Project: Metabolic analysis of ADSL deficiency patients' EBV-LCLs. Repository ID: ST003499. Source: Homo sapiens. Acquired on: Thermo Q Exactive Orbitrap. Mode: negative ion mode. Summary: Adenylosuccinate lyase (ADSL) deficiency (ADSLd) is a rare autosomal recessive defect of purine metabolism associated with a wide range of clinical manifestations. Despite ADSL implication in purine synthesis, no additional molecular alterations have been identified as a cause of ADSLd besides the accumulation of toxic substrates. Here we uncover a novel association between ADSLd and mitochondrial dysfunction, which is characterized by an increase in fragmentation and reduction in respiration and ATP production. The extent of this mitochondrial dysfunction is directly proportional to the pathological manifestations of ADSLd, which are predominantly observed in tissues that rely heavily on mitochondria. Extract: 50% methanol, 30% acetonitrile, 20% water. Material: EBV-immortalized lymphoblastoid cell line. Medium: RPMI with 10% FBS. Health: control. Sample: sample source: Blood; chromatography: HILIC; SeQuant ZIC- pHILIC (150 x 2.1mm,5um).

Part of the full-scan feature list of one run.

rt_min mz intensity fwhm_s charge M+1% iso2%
1.74 123.057 1.1e5 21 - - -
1.74 111.009 7.3e4 21 - - -
1.74 136.863 7.2e4 19 - - -
1.74 353.050 6.5e4 6 - - -
1.74 147.066 6.2e4 19 - - -
1.76 125.900 3.2e5 18 - - -
1.76 101.024 2.9e5 179 - - -
1.76 194.869 9.3e4 23 - - -
1.76 196.867 7.6e4 13 - - -
1.79 165.019 5.7e5 61 1 11 -
1.79 193.072 2.7e5 18 - - -
1.79 174.077 8.6e4 16 - - -
1.79 218.067 6.5e4 18 - - -
1.79 84.991 5.6e4 26 - - -
1.81 89.024 7.5e5 86 - - -
1.81 73.030 5.2e5 80 - - -
1.81 127.897 1.5e5 48 - - -
1.81 156.943 1.4e5 28 - - -
1.81 137.036 1.3e5 14 - - -
1.81 144.067 1.0e5 23 - - -
1.81 214.833 7.1e4 11 - - -
1.81 873.672 6.5e4 21 - - -
1.81 205.832 6.1e4 10 - - -
1.83 176.817 1.4e5 20 - - -
1.83 203.834 5.7e4 11 - - -
1.85 164.035 2.6e5 29 - - -
1.85 464.315 5.4e4 28 - - -
1.87 130.051 2.7e5 35 - - -
1.87 118.051 1.1e5 21 - - -
1.87 189.040 8.0e4 20 - - -
1.87 114.902 5.9e4 18 - - -
1.87 277.184 5.9e4 13 - - -
1.89 190.072 1.2e5 23 - - -
1.89 203.002 8.4e4 18 - - -
1.91 97.041 7.1e4 19 - - -
1.93 171.031 6.6e4 20 - - -
1.95 480.310 7.3e4 24 - - -
1.97 219.187 9.8e4 14 - - -
1.97 130.059 6.7e4 26 - - -
1.97 221.155 5.4e4 10 - - -
1.99 239.997 1.8e5 18 - - -
1.99 207.139 7.8e4 11 - - -
1.99 556.326 6.3e4 19 - - -
1.99 254.221 5.5e4 6 - - -
1.99 584.358 5.5e4 18 - - -
2.02 172.991 7.9e4 29 - - -
2.02 76.988 6.5e4 14 - - -
2.04 98.949 1.1e5 6 - - -
2.04 89.043 8.7e4 15 - - -
2.04 97.030 6.7e4 9 - - -
2.04 128.072 6.3e4 13 - - -
2.06 75.002 5.0e5 14 - - -
2.06 104.987 7.8e4 16 - - -
2.06 329.249 6.1e4 34 - - -
2.08 188.986 5.7e5 10 - - -
2.08 75.016 2.8e5 8 - - -
2.08 160.062 1.9e5 30 - - -
2.08 126.056 7.6e4 11 - - -
2.08 251.148 7.0e4 48 - - -
2.08 163.040 6.5e4 18 - - -
2.10 103.999 6.3e5 90 - - -
2.10 75.000 1.0e5 9 - - -
2.10 169.123 7.6e4 29 - - -
2.10 74.956 5.9e4 14 - - -
2.10 139.007 5.7e4 19 - - -
2.10 114.935 5.4e4 29 - - -
2.12 77.013 7.4e5 13 - - -
2.12 75.015 4.7e5 9 - - -
2.12 75.002 4.3e5 4 - - -
2.12 75.023 6.6e4 10 - - -
2.12 75.062 6.5e4 29 - - -
2.12 301.129 5.7e4 15 - - -
2.14 71.011 1.3e5 29 - - -
2.14 267.233 7.7e4 40 - - -
2.14 252.169 6.3e4 19 - - -
2.16 307.167 2.2e5 74 - - -
2.16 253.108 9.0e4 10 - - -
2.16 72.009 7.3e4 15 - - -
2.16 342.135 6.5e4 16 - - -
2.16 241.145 6.1e4 8 - - -
2.16 267.124 5.4e4 15 - - -
2.18 202.109 1.9e5 11 - - -
2.18 184.098 1.2e5 10 - - -
2.18 386.183 1.1e5 14 - - -
2.18 82.030 8.7e4 7 - - -
2.18 236.093 6.0e4 10 - - -
2.20 245.103 1.6e5 11 - - -
2.20 137.024 1.0e5 19 - - -
2.20 243.087 9.5e4 11 - - -
2.20 217.108 5.7e4 20 - - -
2.22 125.900 3.3e5 7 - - -
2.22 75.017 2.9e5 10 - - -
2.22 196.867 2.5e5 25 - - -
2.22 171.012 2.1e5 11 - - -
2.22 75.026 1.4e5 21 - - -
2.22 75.000 1.4e5 20 - - -
2.22 283.119 1.3e5 6 - - -
2.22 216.831 1.0e5 10 - - -
2.22 113.036 9.3e4 16 - - -
2.22 768.554 6.8e4 7 - - -
